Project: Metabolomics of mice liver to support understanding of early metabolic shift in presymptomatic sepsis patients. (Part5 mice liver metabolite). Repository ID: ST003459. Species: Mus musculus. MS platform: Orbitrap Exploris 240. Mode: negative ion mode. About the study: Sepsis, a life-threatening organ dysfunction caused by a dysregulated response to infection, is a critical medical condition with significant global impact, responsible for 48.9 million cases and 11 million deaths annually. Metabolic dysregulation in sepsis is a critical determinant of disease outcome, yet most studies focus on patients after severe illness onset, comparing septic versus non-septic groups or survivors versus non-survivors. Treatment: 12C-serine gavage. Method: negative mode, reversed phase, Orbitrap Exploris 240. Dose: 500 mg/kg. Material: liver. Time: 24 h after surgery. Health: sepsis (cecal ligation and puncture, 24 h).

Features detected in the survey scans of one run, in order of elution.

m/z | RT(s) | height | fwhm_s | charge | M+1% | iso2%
501.116 | 514 | 3.1e4 | 3 | - | - | -
136.906 | 514 | 3.0e4 | 20 | - | - | -
230.843 | 515 | 1.1e5 | 51 | - | - | -
151.884 | 515 | 8.2e4 | 26 | - | - | -
162.893 | 515 | 5.6e4 | 44 | - | - | -
171.879 | 515 | 4.7e4 | 55 | - | - | -
133.904 | 515 | 3.1e4 | 53 | - | - | -
91.912 | 515 | 1.4e5 | 57 | - | - | -
163.847 | 515 | 1.4e5 | 45 | - | - | -
114.918 | 515 | 1.2e5 | 56 | - | - | -
515.824 | 515 | 1.2e5 | 4 | - | - | -
338.874 | 515 | 1.0e5 | 7 | - | - | -
200.859 | 515 | 8.5e4 | 4 | - | - | -
488.829 | 515 | 8.2e4 | 63 | - | - | -
146.931 | 515 | 8.1e4 | 56 | - | - | -
350.858 | 515 | 6.6e4 | 13 | - | - | -
527.808 | 515 | 5.7e4 | 4 | - | - | -
93.909 | 515 | 5.0e4 | 49 | - | - | -
451.808 | 515 | 4.9e4 | 15 | - | - | -
160.893 | 515 | 4.5e4 | 51 | - | - | -
406.862 | 515 | 4.4e4 | 16 | - | - | -
295.882 | 515 | 4.2e4 | 44 | - | - | -
89.941 | 515 | 4.2e4 | 40 | - | - | -
597.790 | 515 | 4.2e4 | 9 | - | - | -
505.801 | 515 | 4.0e4 | 61 | - | - | -
262.858 | 515 | 4.0e4 | 7 | - | - | -
458.862 | 515 | 3.8e4 | 62 | - | - | -
790.695 | 515 | 3.6e4 | 3 | - | - | -
134.988 | 515 | 3.1e4 | 7 | - | - | -
146.884 | 515 | 2.9e4 | 13 | - | - | -
199.894 | 515 | 2.9e4 | 5 | - | - | -
133.907 | 516 | 1.7e5 | 57 | - | - | -
247.902 | 516 | 8.6e4 | 53 | - | - | -
281.903 | 516 | 7.7e4 | 43 | - | - | -
204.974 | 516 | 3.9e4 | 12 | - | - | -
171.886 | 516 | 3.9e4 | 42 | - | - | -
228.846 | 517 | 1.6e5 | 45 | - | - | -
228.908 | 517 | 7.4e4 | 36 | - | - | -
212.911 | 517 | 6.5e4 | 15 | - | - | -
170.910 | 517 | 6.3e4 | 51 | - | - | -
121.905 | 517 | 6.3e4 | 20 | - | - | -
526.851 | 517 | 6.0e4 | 49 | - | - | -
233.155 | 517 | 5.7e4 | 3 | - | - | -
523.775 | 517 | 5.6e4 | 34 | - | - | -
183.856 | 517 | 5.4e4 | 22 | - | - | -
147.947 | 517 | 5.2e4 | 12 | - | - | -
121.923 | 517 | 3.9e4 | 10 | - | - | -
83.931 | 517 | 3.7e4 | 9 | - | - | -
285.853 | 517 | 3.1e4 | 16 | - | - | -
84.991 | 517 | 3.1e4 | 6 | - | - | -
238.937 | 517 | 1.5e5 | 47 | - | - | -
303.913 | 517 | 1.3e5 | 57 | - | - | -
236.929 | 517 | 1.2e5 | 58 | - | - | -
656.715 | 517 | 1.1e5 | 36 | - | - | -
219.951 | 517 | 1.1e5 | 42 | - | - | -
293.885 | 517 | 1.0e5 | 45 | - | - | -
271.929 | 517 | 8.5e4 | 65 | - | - | -
724.702 | 517 | 5.7e4 | 52 | - | - | -
175.910 | 517 | 4.6e4 | 62 | - | - | -
778.711 | 517 | 4.3e4 | 9 | - | - | -
673.742 | 517 | 3.9e4 | 22 | - | - | -
617.767 | 517 | 3.8e4 | 12 | - | - | -
176.949 | 517 | 3.5e4 | 19 | - | - | -
104.929 | 517 | 3.4e4 | 16 | - | - | -
188.888 | 517 | 3.3e4 | 12 | - | - | -
426.829 | 517 | 3.1e4 | 11 | - | - | -
494.815 | 517 | 3.1e4 | 8 | - | - | -
223.902 | 518 | 1.1e5 | 13 | - | - | -
102.933 | 518 | 7.3e4 | 5 | - | - | -
536.805 | 518 | 6.0e4 | 10 | - | - | -
465.787 | 518 | 5.7e4 | 29 | - | - | -
165.933 | 518 | 5.0e4 | 56 | - | - | -
756.741 | 518 | 3.6e4 | 3 | - | - | -
114.949 | 518 | 3.1e4 | 6 | - | - | -
367.877 | 518 | 2.9e4 | 3 | - | - | -
670.780 | 518 | 6.4e4 | 59 | - | - | -
541.824 | 518 | 6.0e4 | 13 | - | - | -
593.796 | 518 | 5.4e4 | 57 | - | - | -
103.920 | 518 | 5.0e4 | 58 | - | - | -
155.897 | 518 | 4.7e4 | 54 | - | - | -
330.827 | 518 | 4.0e4 | 13 | - | - | -
611.718 | 518 | 3.6e4 | 7 | - | - | -
403.849 | 518 | 3.3e4 | 14 | - | - | -
261.900 | 518 | 2.9e4 | 9 | - | - | -
443.831 | 519 | 1.3e5 | 77 | - | - | -
131.951 | 519 | 1.0e5 | 44 | - | - | -
602.793 | 519 | 9.6e4 | 55 | - | - | -
328.904 | 519 | 9.0e4 | 78 | - | - | -
453.787 | 519 | 7.8e4 | 51 | - | - | -
207.968 | 519 | 7.0e4 | 9 | - | - | -
106.944 | 519 | 5.4e4 | 10 | - | - | -
161.894 | 519 | 5.2e4 | 51 | - | - | -
88.933 | 519 | 5.1e4 | 20 | - | - | -
384.874 | 519 | 4.4e4 | 17 | - | - | -
346.864 | 519 | 3.9e4 | 62 | - | - | -
495.791 | 519 | 3.8e4 | 6 | - | - | -
556.817 | 519 | 3.8e4 | 8 | - | - | -
557.813 | 519 | 3.6e4 | 9 | - | - | -
654.721 | 519 | 3.6e4 | 9 | - | - | -
324.847 | 519 | 3.3e4 | 10 | - | - | -
